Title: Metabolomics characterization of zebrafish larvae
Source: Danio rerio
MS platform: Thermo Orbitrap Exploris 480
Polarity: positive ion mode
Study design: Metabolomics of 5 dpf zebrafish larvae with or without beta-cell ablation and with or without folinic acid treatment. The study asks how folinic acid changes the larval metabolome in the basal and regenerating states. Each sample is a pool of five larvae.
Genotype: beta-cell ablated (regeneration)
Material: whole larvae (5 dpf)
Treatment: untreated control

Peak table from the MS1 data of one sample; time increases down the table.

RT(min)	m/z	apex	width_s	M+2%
2.39	480.157	5.4e5	7	30
2.39	272.149	5.4e5	9	-
2.39	463.131	5.0e5	8	30
2.39	583.602	4.8e5	10	-
2.39	267.159	4.6e5	10	-
2.39	239.164	4.6e5	9	-
2.39	308.280	4.0e5	7	-
2.39	227.128	3.9e5	8	-
2.39	227.201	3.8e5	6	-
2.39	350.290	3.7e5	6	-
2.39	302.196	3.4e5	10	-
2.39	320.207	3.3e5	5	-
2.39	225.148	3.1e5	6	-
2.39	211.133	3.0e5	26	-
2.39	269.211	2.8e5	16	-
2.39	318.191	2.8e5	14	-
2.39	195.138	2.8e5	18	-
2.39	255.123	2.8e5	11	-
2.39	312.253	2.7e5	9	-
2.39	278.248	2.7e5	8	-
2.39	445.120	2.7e5	6	-
2.39	197.154	2.6e5	8	-
2.39	179.143	2.6e5	7	-
2.39	291.253	2.6e5	7	-
2.39	301.119	2.5e5	4	-
2.39	193.122	2.5e5	14	-
2.39	226.180	2.4e5	8	-
2.39	277.237	2.3e5	5	-
2.39	207.138	2.3e5	11	-
2.39	285.170	2.3e5	7	-
2.39	257.175	2.2e5	13	-
2.39	329.196	2.2e5	6	-
2.39	382.280	2.0e5	6	-
2.39	181.122	2.0e5	14	-
2.39	352.306	2.0e5	7	-
2.39	396.332	1.9e5	6	-
2.39	263.237	1.9e5	8	-
2.39	322.078	1.8e5	9	-
2.39	293.196	1.8e5	5	-
2.39	221.153	1.8e5	10	-
2.39	332.207	1.8e5	12	-
2.39	161.132	1.8e5	9	-
2.39	314.269	1.8e5	9	-
2.39	167.106	1.8e5	15	-
2.39	251.128	1.7e5	10	-
2.39	251.201	1.7e5	18	-
2.39	522.249	1.7e5	6	-
2.39	153.091	1.7e5	13	-
2.39	279.159	1.7e5	17	-
2.39	230.175	1.6e5	5	-
2.39	316.175	1.6e5	11	-
2.39	179.064	1.6e5	24	-
2.39	297.170	1.5e5	16	-
2.39	265.143	1.5e5	11	-
2.39	183.138	1.5e5	12	-
2.39	333.264	1.5e5	7	-
2.39	304.175	1.5e5	18	-
2.39	151.112	1.4e5	14	-
2.39	263.164	1.4e5	20	-
2.39	215.164	1.3e5	4	-
2.39	335.102	1.3e5	5	-
2.39	219.138	1.3e5	10	-
2.39	230.139	1.3e5	14	-
2.39	257.138	1.2e5	14	-
2.39	373.098	1.2e5	6	-
2.39	165.127	1.2e5	14	-
2.39	370.295	1.1e5	12	-
2.39	299.102	1.1e5	3	-
2.39	803.676	1.1e5	11	-
2.39	351.216	1.1e5	13	-
2.39	590.390	1.0e5	3	-
2.39	304.212	1.0e5	18	-
2.39	353.232	1.0e5	13	-
2.39	281.247	1.0e5	9	-
2.39	295.154	1.0e5	12	-
2.39	175.112	1.0e5	10	-
2.39	173.165	9.9e4	3	-
2.39	354.249	9.7e4	4	-
2.39	190.071	9.3e4	11	-
2.39	181.086	9.2e4	8	-
2.39	225.112	9.0e4	18	-
2.39	350.305	9.0e4	7	-
2.39	149.096	8.8e4	4	-
2.39	362.217	8.7e4	11	-
2.39	284.222	8.4e4	8	-
2.39	224.063	8.2e4	5	-
2.39	523.371	8.2e4	5	-
2.39	191.107	8.1e4	10	-
2.39	299.258	8.1e4	7	-
2.41	286.165	2.9e5	5	-
2.41	484.384	2.2e5	8	-
2.41	440.358	2.1e5	7	-
2.41	216.159	1.6e5	7	-
2.41	322.295	1.5e5	9	-
2.41	300.110	1.0e5	3	-
2.42	664.463	5.0e5	8	-
2.42	269.138	4.1e5	8	-
2.42	243.159	2.5e5	5	-
2.42	288.181	2.4e5	10	-
2.42	832.512	2.2e5	7	-
2.42	356.073	2.0e5	5	-
2.42	528.411	2.0e5	9	-
2.42	409.133	1.6e5	4	-
2.42	244.154	1.5e5	12	-
2.42	308.153	1.5e5	7	-
2.42	500.380	1.4e5	6	-
2.42	244.227	1.2e5	5	-
2.42	195.102	1.2e5	16	-
2.42	315.180	1.1e5	10	-
2.42	171.101	1.0e5	6	-
2.42	682.364	9.8e4	5	-
2.42	428.231	8.1e4	5	-
2.42	558.421	7.9e4	5	-
2.43	278.142	3.3e5	5	-
2.43	260.149	2.5e5	7	-
2.43	254.248	2.2e5	10	-
2.43	292.158	2.1e5	7	-
2.43	260.186	1.9e5	9	-
2.43	438.322	1.8e5	9	-
2.43	202.107	1.4e5	5	-
2.43	212.164	1.4e5	10	-
2.43	240.080	1.0e5	3	-
2.43	430.280	9.7e4	5	-
2.44	446.095	2.1e5	5	-
2.44	366.195	1.1e5	4	-
2.44	230.048	1.1e5	3	-
2.45	708.489	3.4e5	7	-
2.45	248.149	9.0e4	3	-
2.46	198.149	1.0e5	8	-
2.46	101.071	1.0e5	5	-
2.46	319.193	9.2e4	5	-
2.47	230.211	6.6e5	5	-
2.47	97.065	6.2e5	7	-
2.47	271.101	5.0e5	9	-
2.47	153.061	4.4e5	6	-
2.47	442.338	4.1e5	6	-
2.47	213.112	3.8e5	9	-
2.47	324.238	3.0e5	7	-
2.47	293.150	3.0e5	3	-
2.47	202.144	2.9e5	5	-
2.47	308.186	2.9e5	4	-
2.47	313.085	2.8e5	5	-
2.47	115.075	2.8e5	8	-
2.47	782.497	2.7e5	6	28
2.47	123.080	2.5e5	16	-
2.47	231.123	2.3e5	6	-
2.47	197.117	2.3e5	17	-
2.47	572.437	2.2e5	7	-
2.47	752.515	2.2e5	8	-
2.47	271.154	2.2e5	15	-
2.47	290.196	2.0e5	12	-
2.47	474.306	1.9e5	4	-
2.47	665.467	1.9e5	8	-
2.47	308.207	1.9e5	6	-
2.47	95.085	1.9e5	14	-
2.47	317.113	1.8e5	5	-
2.47	292.175	1.7e5	9	-
2.47	334.186	1.6e5	7	-
2.47	242.175	1.5e5	11	-
2.47	213.148	1.5e5	19	-
2.47	796.542	1.4e5	6	-
2.47	264.196	1.3e5	5	-
2.47	234.134	1.3e5	7	-
2.47	228.159	1.2e5	9	-
2.47	77.037	1.2e5	5	-
2.47	734.540	1.2e5	16	-
2.47	620.366	1.2e5	3	-
2.47	111.080	1.2e5	12	-
2.47	337.314	1.1e5	5	-
2.47	660.489	1.1e5	6	-
2.47	814.559	1.0e5	11	-
2.47	275.149	9.3e4	5	-
2.47	346.187	9.2e4	11	-
2.47	101.060	9.0e4	9	-
2.47	240.159	8.9e4	7	-
2.47	170.118	8.4e4	10	-
2.47	540.260	8.4e4	5	-
2.48	290.160	5.2e5	5	-
2.48	359.236	4.9e5	8	-
2.48	229.143	2.8e5	6	-
2.48	319.284	2.5e5	6	-
2.48	517.331	2.4e5	4	-
2.48	208.170	2.4e5	7	-
2.48	193.101	2.4e5	5	-
2.48	272.222	2.1e5	5	-
2.48	304.081	2.1e5	3	-
2.48	254.212	1.9e5	5	-
2.48	616.464	1.7e5	9	-
2.48	180.102	1.5e5	6	-
2.48	860.539	1.4e5	16	-
2.48	249.149	1.2e5	16	-
2.48	285.080	1.1e5	4	-
2.48	199.133	9.6e4	8	-
2.48	327.180	9.0e4	14	-
2.48	306.191	7.7e4	11	-
2.50	303.073	4.8e5	5	-
2.50	198.185	4.3e5	5	-
2.50	898.544	3.9e5	5	-
2.50	278.160	2.3e5	7	-
2.50	169.134	2.0e5	5	-
2.50	788.667	1.8e5	6	-
2.50	621.488	1.7e5	5	-
2.50	335.295	1.5e5	6	-
2.50	598.621	1.3e5	10	-
2.50	340.233	1.3e5	7	-
2.50	205.122	1.3e5	9	-
2.50	89.835	1.2e5	7	-
2.50	119.060	1.2e5	5	-
2.50	647.503	1.1e5	4	-
2.50	324.202	8.8e4	11	-
2.51	380.337	5.3e5	7	-
2.51	336.311	4.7e5	7	-
2.51	336.202	4.4e5	6	-
2.51	274.111	4.0e5	5	-
2.51	367.269	4.0e5	5	-
2.51	319.068	3.7e5	4	-
2.51	366.003	3.6e5	5	-
2.51	249.170	2.9e5	7	-
2.51	241.143	2.6e5	20	-
2.51	283.154	2.5e5	6	-
2.51	363.310	2.4e5	5	-
2.51	168.035	2.4e5	6	-
2.51	109.101	2.3e5	9	-
2.51	201.015	2.2e5	5	-
2.51	790.672	2.1e5	9	-
2.51	401.980	1.6e5	3	-
2.51	163.148	1.6e5	4	-
2.51	274.201	1.6e5	14	-
2.51	245.138	1.5e5	10	-
2.51	152.040	1.4e5	5	-
2.51	199.169	1.4e5	8	-
2.51	368.001	1.3e5	4	-
2.51	407.337	1.3e5	6	-
2.51	79.029	1.2e5	103	-
2.51	173.117	1.1e5	9	-
2.51	207.159	9.1e4	3	-
2.51	276.144	9.1e4	3	-
2.51	524.228	8.9e4	4	-
2.51	93.057	8.6e4	3	-
2.51	307.211	8.3e4	3	-
2.52	151.033	4.9e5	6	-
2.52	455.051	4.7e5	4	-
2.52	155.106	3.4e5	7	-
2.52	343.259	2.9e5	5	-
2.52	262.165	2.4e5	7	-
2.52	181.159	1.9e5	5	-
2.52	350.327	1.3e5	9	-
2.52	840.569	1.0e5	7	-
2.52	305.196	9.2e4	7	-
2.53	810.524	7.1e5	14	-
2.53	169.086	4.2e5	8	-
2.53	223.133	2.6e5	9	-
2.53	251.139	2.6e5	5	-
2.53	791.675	2.3e5	11	-
2.53	290.143	2.3e5	6	-
2.53	599.625	2.1e5	9	-
2.53	789.663	1.7e5	22	-
2.53	438.379	1.5e5	7	-
2.53	331.129	1.1e5	3	-
2.53	324.993	1.1e5	5	-
2.53	792.517	1.0e5	7	-
2.53	889.652	9.1e4	8	-
2.53	282.191	8.7e4	6	-
2.53	188.128	8.7e4	3	-
2.53	294.137	8.4e4	5	-
2.53	255.232	8.4e4	6	-
2.53	171.101	8.2e4	3	-
2.53	836.612	8.0e4	5	-
2.53	508.366	7.7e4	12	-
2.54	556.442	7.0e5	7	-
2.54	806.570	5.7e5	5	-
2.54	358.089	5.6e5	5	-
2.54	857.518	4.8e5	5	-
2.54	598.491	4.8e5	6	-
2.54	822.528	4.7e5	11	-
2.54	644.495	3.8e5	7	-
2.54	808.579	2.3e5	7	-
2.54	518.333	2.3e5	6	-
2.54	371.004	2.1e5	9	-
2.54	113.096	2.0e5	5	-
2.54	301.165	1.9e5	7	-
2.54	247.154	1.4e5	7	-
2.54	287.185	1.2e5	6	-
2.54	100.063	1.1e5	5	-
2.54	388.234	1.0e5	5	-
2.54	378.321	8.1e4	6	-
2.55	600.469	5.7e5	7	-
2.55	688.521	2.5e5	6	-
2.55	135.055	1.5e5	4	-
2.55	776.573	1.2e5	5	-
2.55	680.481	1.1e5	5	-
2.55	394.353	1.1e5	7	-
2.55	482.405	1.1e5	7	-
2.55	137.096	9.4e4	14	-
2.57	183.101	3.8e5	8	-
2.57	649.520	3.1e5	5	-
2.57	87.625	2.8e5	4	-
2.57	888.560	2.8e5	10	-
2.57	786.601	2.8e5	5	-
2.57	811.529	2.5e5	14	-
2.57	858.522	2.3e5	6	-
2.57	823.532	2.0e5	12	-
2.57	202.180	1.9e5	5	-
2.57	276.181	1.9e5	14	-
2.57	276.126	1.1e5	5	-
2.57	537.536	1.1e5	7	-
2.59	256.264	7.9e5	5	-
2.59	257.222	7.7e5	4	-
2.59	240.196	4.3e5	3	-
2.59	345.220	3.4e5	5	-
2.59	758.570	3.1e5	7	-
2.59	732.550	2.9e5	10	-
2.59	446.095	2.7e5	7	-
2.59	355.070	2.6e5	12	-
2.59	774.601	2.5e5	19	-
2.59	336.326	2.0e5	16	-
2.59	210.103	1.9e5	5	-
2.59	258.207	1.9e5	3	-
2.59	611.504	1.9e5	7	-
2.59	284.286	1.8e5	10	-
2.59	746.569	1.6e5	17	-
2.59	355.340	1.6e5	12	-
2.59	370.280	1.6e5	4	-
2.59	228.079	1.5e5	4	-
2.59	242.211	1.5e5	4	-
2.59	526.432	1.4e5	5	-
2.59	344.228	1.2e5	3	-
2.59	204.105	1.2e5	7	-
2.59	562.358	1.2e5	5	-
2.59	600.506	1.2e5	8	-
2.59	748.585	1.1e5	10	-
2.59	388.255	1.1e5	3	-
2.59	212.201	1.1e5	7	-
2.59	182.154	9.9e4	3	-
2.59	570.458	9.9e4	7	-
2.59	214.970	8.2e4	10	-
2.59	486.354	8.2e4	6	-
2.59	414.306	7.8e4	6	-
2.59	300.202	7.8e4	5	-
2.62	583.255	6.6e5	8	-
2.62	188.082	5.5e5	6	-
2.62	158.117	4.3e5	13	-
2.62	566.336	3.5e5	5	-
2.62	266.106	3.1e5	7	-
2.62	599.503	3.0e5	10	-
2.62	215.128	2.3e5	8	-
2.62	224.038	1.6e5	8	-
2.62	346.259	9.2e4	12	-
2.64	876.558	5.8e5	10	-
2.64	265.253	2.3e5	4	-
2.64	581.240	1.5e5	6	-
2.64	92.950	1.4e5	3	-
2.64	101.071	1.3e5	3	-
2.64	720.557	1.2e5	7	-
2.65	387.079	4.2e5	5	-
2.65	172.060	3.4e5	6	-
2.65	859.531	1.8e5	12	-
2.65	188.165	1.8e5	6	-
2.65	172.055	1.5e5	5	-
2.67	273.169	1.8e5	5	-
2.67	554.238	1.5e5	5	-
2.67	156.077	1.1e5	8	-
2.67	706.540	1.1e5	3	-
2.67	760.513	8.6e4	9	-
2.67	336.253	8.2e4	3	-
2.68	806.694	4.7e5	18	-
2.68	805.690	3.2e5	13	-
2.68	92.950	2.4e5	3	-
2.68	862.560	2.2e5	7	-
2.68	601.519	1.5e5	8	-
2.68	100.287	1.4e5	7	-
2.68	212.068	1.1e5	4	-
2.68	834.717	8.9e4	12	-
2.68	609.271	8.7e4	4	-
2.68	838.634	8.2e4	20	-
2.68	501.860	7.8e4	12	-
2.69	496.421	7.2e5	5	-
2.69	452.395	7.1e5	5	-
2.69	298.186	6.8e5	3	-
2.69	354.337	5.9e5	10	-
2.69	540.447	5.9e5	8	-
2.69	347.316	5.7e5	3	-
2.69	272.132	5.6e5	16	-
2.69	240.144	5.3e5	3	-
2.69	346.332	5.3e5	7	-
2.69	584.474	4.8e5	8	-
2.69	211.169	4.7e5	4	-
2.69	564.555	4.4e5	10	-
2.69	223.118	4.3e5	3	-
2.69	193.159	4.1e5	3	-
2.69	614.643	3.9e5	8	-
2.69	279.170	3.8e5	4	-
2.69	878.575	3.7e5	7	-
2.69	577.519	3.5e5	28	-
2.69	766.562	3.2e5	17	-
2.69	628.500	3.1e5	8	-
2.69	356.264	3.0e5	3	-
2.69	352.091	3.0e5	3	-
2.69	195.123	2.9e5	3	-
2.69	450.270	2.8e5	3	-
